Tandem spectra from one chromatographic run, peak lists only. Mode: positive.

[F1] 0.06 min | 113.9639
113.9640(1240) 90.9482(2090) 72.9378(10000)

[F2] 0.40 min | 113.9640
113.9639(1432) 90.9482(2122) 72.9378(10000)

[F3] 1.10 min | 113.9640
113.9640(1172) 90.9483(1644) 72.9379(10000)

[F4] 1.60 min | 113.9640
113.9640(1387) 90.9482(1996) 72.9378(10000)

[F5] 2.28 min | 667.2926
569.6779(348) 405.2124(495) 334.1404(2231) 247.1451(485) 239.1147(437) 229.1184(842) 219.1492(990) 217.0819(664) 201.1234(335) 187.0712(664) 159.0753(354) 141.0659(386) 120.0810(10000) 72.0815(1125)

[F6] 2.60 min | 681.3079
670.0643(587) 604.9080(545) 334.1398(2227) 238.1255(533) 231.0983(725) 219.1501(1031) 213.0871(637) 174.8862(513) 120.0811(10000) 103.8971(464) 72.0816(1783)

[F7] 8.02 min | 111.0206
98.9620(209) 97.0100(4673) 93.0706(902) 91.0547(300) 88.0048(10000) 83.0862(364) 83.0499(210) 78.9995(502) 55.0551(680)

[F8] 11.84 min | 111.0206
98.9618(364) 97.0101(4641) 88.0048(10000) 78.9996(299)

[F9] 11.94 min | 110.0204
96.0098(813) 90.9482(323) 87.0046(10000) 77.9994(1854) 72.9378(593)

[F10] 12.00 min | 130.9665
130.9666(1616) 125.9612(1034) 121.9581(230) 113.9640(6929) 107.9509(2113) 96.0098(601) 90.9482(260) 89.9405(2323) 88.0051(256) 87.0046(10000) 80.9319(431) 77.9994(1221) 72.9378(995) 71.9300(1399)

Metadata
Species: Homo sapiens
Instrument: Q Exactive
Preparation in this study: Fecal extracts analysed by C18 reversed-phase UHPLC, positive polarity LC-MS/MS on a Q Exactive.
Material: feces
Method: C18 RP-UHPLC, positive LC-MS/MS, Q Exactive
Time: day 03
Title: SEED - Hyperbaric Follow-Up Nov 2020
